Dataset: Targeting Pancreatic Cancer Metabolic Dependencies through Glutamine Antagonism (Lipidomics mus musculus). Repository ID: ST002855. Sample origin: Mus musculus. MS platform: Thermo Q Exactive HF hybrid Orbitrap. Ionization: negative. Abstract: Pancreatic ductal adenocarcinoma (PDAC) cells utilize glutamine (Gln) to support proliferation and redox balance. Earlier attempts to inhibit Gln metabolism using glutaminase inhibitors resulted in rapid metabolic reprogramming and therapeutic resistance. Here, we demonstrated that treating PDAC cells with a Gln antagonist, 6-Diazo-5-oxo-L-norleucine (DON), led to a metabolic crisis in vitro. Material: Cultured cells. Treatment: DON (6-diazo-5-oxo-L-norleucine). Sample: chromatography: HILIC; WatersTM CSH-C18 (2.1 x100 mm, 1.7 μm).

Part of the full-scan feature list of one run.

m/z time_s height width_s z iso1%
902.5895 863 2.6e4 6 - -
820.6068 863 2.6e4 7 - -
494.2212 863 2.4e4 8 - -
957.5781 863 2.3e4 7 - -
892.5647 863 2.2e4 7 - -
741.5057 863 2.0e4 6 - -
930.5593 863 1.9e4 6 - -
1110.8646 863 1.8e4 6 - -
1022.5906 863 1.6e4 7 - -
481.4261 863 1.2e4 15 - -
663.5683 863 1.1e4 24 - -
351.1811 863 1.0e4 12 - -
804.1984 864 4.3e4 6 - -
1029.8667 864 4.0e4 7 - -
842.5583 864 3.9e4 7 - -
1000.8319 864 3.6e4 7 1 60
446.3570 864 3.1e4 38 - -
1036.6061 864 2.9e4 7 - -
875.5743 864 2.6e4 5 - -
848.5549 864 2.4e4 6 - -
605.4787 864 2.3e4 10 - -
641.4452 864 2.3e4 10 - -
365.2329 864 2.2e4 11 - -
730.4394 864 2.1e4 36 - -
447.3496 864 2.0e4 51 - -
684.4340 864 1.9e4 39 - -
697.4390 864 1.6e4 21 - -
353.2158 864 1.5e4 27 - -
655.3921 864 1.4e4 16 - -
595.3712 864 9.7e3 13 - -
659.4023 864 9.4e3 28 - -
582.4016 864 6.8e3 21 - -
521.3514 864 6.5e3 11 - -
842.6275 865 5.2e4 7 1 47
756.5914 865 3.7e4 5 - -
699.5208 865 3.0e4 5 - -
866.6284 865 2.6e4 8 - -
848.6383 865 2.4e4 6 - -
521.3694 865 2.4e4 10 - -
745.4574 865 2.1e4 16 - -
702.5095 865 2.0e4 35 1 69
651.9124 865 1.8e4 11 - -
405.3032 865 1.8e4 29 - -
787.5047 865 1.6e4 117 - -
519.3900 865 1.3e4 26 - -
641.3763 865 1.2e4 8 - -
421.2988 865 1.2e4 23 - -
570.3471 865 1.0e4 12 - -
379.1559 865 8.2e3 52 - -
401.1429 865 6.9e3 18 - -
994.6349 866 5.4e4 7 1 67
840.6119 866 5.0e4 7 - -
915.6066 866 4.3e4 7 1 35
980.6187 866 4.2e4 5 1 56
888.5881 866 4.1e4 5 - -
860.5782 866 3.1e4 5 - -
837.5368 866 2.6e4 7 - -
627.5317 866 2.3e4 11 - -
868.6423 866 2.0e4 11 - -
351.0835 866 1.3e4 34 - -
494.3589 866 1.3e4 15 - -
916.5669 866 1.3e4 5 - -
378.1531 866 9.1e3 11 - -
367.1289 866 7.3e3 12 - -
884.6389 868 1.8e4 19 - -
850.5582 868 1.5e4 13 - -
633.3432 868 1.5e4 100 - -
649.5049 869 2.9e4 21 - -
561.3033 869 1.7e4 19 - -
466.3019 869 1.4e4 19 - -
850.5194 870 5.1e4 6 1 57
835.5222 870 4.9e4 7 1 42
858.5183 870 3.5e4 6 - -
840.4908 870 3.5e4 6 - -
393.2938 870 3.0e4 109 - -
952.6264 870 2.4e4 4 - -
867.5099 870 2.1e4 6 - -
472.2401 870 1.8e4 128 - -
739.5484 870 1.4e4 7 - -
515.2574 870 1.2e4 8 - -
687.5341 870 1.0e4 7 - -
374.9918 870 8.6e3 8 - -
884.5347 870 6.5e3 6 - -
659.5474 872 5.3e4 6 1 52
858.5630 872 3.9e4 6 - -
811.5221 872 3.8e4 11 1 43
890.5510 872 3.4e4 7 - -
789.5405 872 2.4e4 6 - -
764.5600 872 1.9e4 16 - -
794.5319 872 1.9e4 8 1 45
784.5035 873 3.1e4 8 - -
676.5282 873 2.9e4 7 - -
423.2259 873 7.2e3 10 - -
685.5624 875 2.4e4 14 1 48
842.6283 876 4.3e4 7 - -
938.6470 876 1.5e4 16 - -
903.6136 876 1.2e4 10 - -
593.1607 876 1.0e4 41 - -
414.1470 876 7.7e3 25 - -
852.5347 877 5.1e4 9 1 44
899.6478 877 3.9e4 8 - -
860.5335 877 3.2e4 4 - -
878.5508 877 2.4e4 6 - -
869.5256 877 2.4e4 4 - -
421.2988 877 1.2e4 12 - -
619.4939 877 7.9e3 17 - -
650.3679 877 7.6e3 24 - -
686.4314 877 6.8e3 13 - -
786.5194 879 5.5e4 6 - -
892.5665 879 5.4e4 8 1 53
791.5558 879 4.4e4 8 - -
796.5473 879 4.3e4 6 1 44
766.5756 879 4.1e4 6 1 47
848.5957 879 3.3e4 6 - -
1004.6119 879 2.9e4 6 - -
553.8748 879 2.2e4 12 - -
494.2214 879 2.1e4 12 - -
726.4810 879 1.6e4 9 - -
465.1698 879 1.1e4 12 - -
505.5764 879 9.6e3 17 - -
746.4564 879 9.5e3 20 - -
359.1547 879 9.4e3 12 - -
649.3739 879 9.2e3 21 - -
701.4156 879 9.1e3 56 - -
389.2908 879 9.0e3 24 - -
583.3524 879 8.7e3 14 - -
570.3473 879 7.2e3 26 - -
564.4009 879 7.0e3 9 - -
937.6635 881 5.5e4 5 - -
772.5863 881 5.2e4 6 1 37
875.6135 881 5.2e4 6 - -
931.6016 881 4.9e4 6 - -
940.6259 881 3.4e4 6 1 55
744.4554 881 3.2e4 43 - -
907.5566 881 2.9e4 6 - -
535.3671 881 2.4e4 31 - -
922.6547 881 2.3e4 9 - -
900.5948 881 2.1e4 9 - -
795.6389 881 1.9e4 5 - -
1033.6817 881 1.9e4 5 - -
930.6036 881 1.5e4 5 - -
957.6158 881 1.5e4 9 - -
738.3459 881 1.4e4 8 - -
1019.6667 881 1.4e4 6 - -
717.5710 881 8.5e3 20 - -
405.2677 881 7.8e3 30 - -
683.4235 881 6.8e3 10 - -
601.4602 882 5.1e4 4 1 30
738.5445 882 4.5e4 9 - -
911.6476 882 3.6e4 9 - -
445.2213 882 1.6e4 100 - -
698.9110 882 1.3e4 56 - -
391.4263 882 1.1e4 66 - -
397.1077 882 8.3e3 9 - -
369.1264 882 6.9e3 20 - -
715.5481 884 2.9e4 6 - -
612.5572 884 2.1e4 8 - -
1007.6661 884 2.1e4 10 - -
900.6317 885 2.6e4 6 1 59
374.9920 885 9.1e3 99 - -
421.2030 885 7.1e3 33 - -
627.4763 886 4.6e4 6 1 54
776.5605 886 3.4e4 5 - -
654.4953 886 3.2e4 8 1 45
845.6487 886 1.6e4 10 - -
906.6807 886 1.4e4 6 - -
794.5847 886 1.2e4 5 - -
375.9848 886 7.6e3 5 - -
882.6599 887 5.5e4 6 1 55
1190.2808 887 3.6e4 5 1 107
1137.7353 887 1.5e4 9 - -
834.6241 887 1.4e4 5 - -
868.6433 887 1.1e4 5 - -
705.5796 887 5.8e3 6 - -
1163.7513 889 3.6e4 13 1 83
747.4299 889 2.3e4 56 1 64
880.6438 889 2.0e4 5 - -
583.2457 889 7.3e3 20 - -
390.0007 889 5.9e3 29 - -
854.6286 890 3.8e4 4 - -
740.5606 890 3.7e4 8 1 46
834.5639 890 2.2e4 6 - -
649.5529 890 1.4e4 13 - -
796.5983 890 1.2e4 31 - -
457.9881 890 8.5e3 25 - -
424.9521 890 7.1e3 10 - -
822.5639 890 6.9e3 10 - -
484.3305 890 6.5e3 11 - -
605.4789 890 6.0e3 15 - -
597.2614 890 5.3e3 26 - -
894.5459 891 5.6e4 4 1 44
794.5711 891 4.1e4 5 - -
870.6235 891 4.1e4 8 1 62
820.5861 891 3.2e4 6 - -
782.5713 891 2.9e4 6 - -
852.5740 891 2.2e4 6 - -
366.9932 891 2.0e4 52 - -
434.9807 891 1.6e4 81 - -
927.6787 891 1.5e4 8 - -
1190.7701 891 1.3e4 8 - -
